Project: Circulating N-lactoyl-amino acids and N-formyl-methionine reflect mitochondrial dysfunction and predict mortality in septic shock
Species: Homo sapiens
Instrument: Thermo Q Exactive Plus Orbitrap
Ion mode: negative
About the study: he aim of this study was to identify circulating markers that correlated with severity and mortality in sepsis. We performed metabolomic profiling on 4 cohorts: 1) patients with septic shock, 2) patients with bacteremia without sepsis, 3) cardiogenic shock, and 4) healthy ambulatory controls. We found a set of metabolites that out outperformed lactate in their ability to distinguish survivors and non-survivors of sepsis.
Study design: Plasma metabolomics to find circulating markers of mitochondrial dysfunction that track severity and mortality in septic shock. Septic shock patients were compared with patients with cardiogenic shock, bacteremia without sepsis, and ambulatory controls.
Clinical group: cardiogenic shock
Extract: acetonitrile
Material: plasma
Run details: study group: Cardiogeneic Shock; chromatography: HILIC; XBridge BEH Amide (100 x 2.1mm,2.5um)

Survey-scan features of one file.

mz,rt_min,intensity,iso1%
353.085,8.08,4.4e4,-
235.079,8.08,3.9e4,-
211.060,8.08,2.9e4,-
195.086,8.10,3.1e5,7
369.198,8.10,1.9e5,14
293.063,8.10,1.6e5,-
178.059,8.10,6.0e4,-
451.202,8.10,5.4e4,-
487.178,8.10,4.3e4,-
231.063,8.10,4.0e4,-
156.078,8.12,5.8e4,-
221.031,8.12,5.0e4,-
178.072,8.14,3.1e4,-
341.192,8.16,1.9e5,13
191.012,8.16,4.4e4,-
143.082,8.16,2.8e4,-
159.114,8.18,5.6e5,7
265.057,8.18,1.3e5,-
146.095,8.18,1.2e5,-
313.089,8.18,1.1e5,-
320.063,8.18,9.1e4,-
299.170,8.18,7.2e4,-
321.060,8.18,6.8e4,-
331.100,8.18,6.6e4,-
423.195,8.18,6.1e4,-
361.111,8.18,5.6e4,-
397.041,8.18,4.7e4,-
139.026,8.18,4.2e4,-
230.076,8.18,3.9e4,-
283.068,8.18,3.7e4,-
331.182,8.18,3.5e4,-
192.088,8.18,3.2e4,-
343.100,8.18,3.1e4,-
105.019,8.18,3.0e4,-
227.101,8.20,3.6e5,10
185.091,8.20,2.6e5,7
313.186,8.20,2.0e5,14
229.081,8.20,8.4e4,-
118.051,8.20,8.0e4,-
349.097,8.20,5.6e4,-
325.162,8.20,5.1e4,-
241.086,8.20,4.0e4,-
203.057,8.20,3.8e4,-
115.921,8.20,3.7e4,-
333.079,8.20,3.5e4,-
91.030,8.22,2.3e5,-
267.094,8.22,1.4e5,-
189.125,8.22,1.1e5,-
247.166,8.22,9.2e4,-
144.067,8.22,4.6e4,-
197.093,8.22,4.6e4,-
145.157,8.22,3.9e4,-
114.936,8.22,3.8e4,-
391.108,8.22,3.6e4,-
94.981,8.24,7.3e5,-
293.176,8.24,1.7e5,21
309.105,8.24,6.8e4,-
243.075,8.24,5.2e4,-
333.066,8.24,4.8e4,-
145.041,8.24,3.4e4,-
349.040,8.24,3.1e4,-
96.978,8.24,2.8e4,-
347.060,8.27,5.4e4,-
191.012,8.27,4.8e4,-
415.069,8.31,2.9e4,-
161.093,8.33,6.4e4,-
344.959,8.52,4.5e4,-
411.043,8.54,3.9e4,-
173.129,8.58,2.9e5,8
286.974,8.58,6.8e4,-
191.011,8.58,6.0e4,-
95.980,8.58,3.8e4,-
347.095,8.60,4.2e4,-
439.032,8.60,3.4e4,-
433.025,8.62,2.9e4,-
172.950,8.69,3.0e4,-
116.929,8.73,7.4e5,-
172.966,8.75,3.1e4,-
191.108,8.86,4.0e4,-
190.931,8.88,3.4e4,-
73.030,8.90,5.5e5,-
242.985,8.90,3.2e4,-
559.941,8.90,2.8e4,-
116.929,8.92,7.5e5,-
191.029,8.94,1.1e5,-
343.973,9.00,1.2e5,-
465.990,9.00,8.3e4,-
112.012,9.00,5.2e4,-
504.012,9.00,3.9e4,-
293.997,9.00,3.3e4,-
551.979,9.00,2.9e4,-
86.001,9.02,3.2e4,-
425.998,9.05,2.9e5,17
344.013,9.05,8.7e4,-
710.979,9.05,8.7e4,-
543.968,9.05,7.0e4,-
344.023,9.05,5.2e4,-
658.068,9.07,3.4e4,-
688.997,9.09,8.5e4,-
193.024,9.11,2.1e5,-
255.881,9.11,3.1e4,-
583.912,9.11,3.1e4,-
508.001,9.13,1.1e5,-
116.929,9.15,7.6e5,-
190.036,9.15,1.9e5,-
343.978,9.15,1.1e5,-
294.993,9.15,1.1e5,-
273.891,9.15,7.6e4,-
567.939,9.15,3.6e4,-
483.946,9.15,3.5e4,-
103.920,9.15,3.2e4,-
343.967,9.17,4.3e4,-
523.975,9.17,3.6e4,-
191.012,9.19,1.1e5,-
590.005,9.19,4.9e4,-
237.091,9.19,2.8e4,-
461.965,9.24,1.5e5,-
463.954,9.24,1.4e5,-
300.005,9.24,6.1e4,-
485.936,9.24,6.0e4,-
477.939,9.24,4.3e4,-
625.971,9.30,4.5e4,-
200.986,9.32,1.6e5,-
191.012,9.39,8.4e4,-
98.949,9.64,8.0e4,-
172.951,9.71,3.3e4,-
118.952,9.84,3.4e4,-
172.950,9.92,4.1e4,-
410.988,10.08,3.4e4,-
172.951,10.14,3.6e4,-
248.987,10.14,3.3e4,-
91.030,10.21,1.9e5,-
172.965,10.21,3.6e4,-
368.976,10.23,3.3e4,-
344.005,10.25,7.6e4,-
200.955,10.29,4.0e4,-
340.924,10.38,3.7e4,-
91.030,10.49,1.8e5,-
345.015,10.53,5.7e4,-
247.990,10.79,4.3e4,-
360.935,10.99,3.9e4,-
122.025,11.04,5.2e4,-
191.011,11.08,3.7e4,-
173.957,11.10,5.2e5,-
282.958,11.10,1.6e5,-
305.023,11.10,1.0e5,-
223.020,11.12,2.0e5,-
260.976,11.12,1.9e5,-
364.961,11.12,7.8e4,-
380.935,11.12,4.6e4,-
276.950,11.12,3.5e4,-
172.951,11.19,3.3e4,-
178.973,11.23,4.7e5,-
172.965,11.23,3.1e4,-
446.964,11.30,3.1e4,-
298.932,11.32,8.8e4,-
172.950,11.34,3.5e4,-
91.030,11.41,1.5e5,-
78.959,11.43,3.4e5,-
194.947,11.43,7.2e4,-
122.025,11.43,5.6e4,-
191.011,11.47,3.7e4,-
191.029,11.54,3.7e4,-
278.932,11.58,5.1e4,-
216.929,11.62,8.5e4,-
313.931,11.62,6.8e4,-
198.918,11.65,2.9e4,-
350.861,11.69,5.3e4,-
256.950,11.69,5.3e4,-
387.027,11.75,3.8e4,-
176.936,11.75,3.2e4,-
174.947,11.78,3.7e5,-
191.011,11.78,4.1e4,-
198.984,11.84,2.8e4,-
191.011,11.86,4.3e4,-
91.030,12.04,1.4e5,-
246.950,12.06,5.3e4,-
172.951,12.21,3.7e4,-
91.030,12.26,1.3e5,-
91.030,12.37,1.2e5,-
234.914,12.65,6.8e4,-
191.011,12.67,4.3e4,-
172.951,12.70,3.6e4,-
91.030,12.72,1.2e5,-
89.025,12.94,8.1e5,-
173.957,13.25,5.4e5,-
172.952,13.29,3.7e4,-
172.951,13.36,4.1e4,-
96.970,13.40,6.6e5,-
173.957,13.42,5.9e5,-
119.035,13.42,5.7e5,-
91.030,13.42,1.3e5,-
252.924,13.44,1.2e5,-
130.061,13.44,4.1e4,-
330.902,13.49,3.2e4,-
312.891,13.51,3.0e4,-
172.950,13.60,4.5e4,-
273.891,13.64,5.8e4,-
236.971,13.82,5.2e4,-
91.030,13.88,1.3e5,-
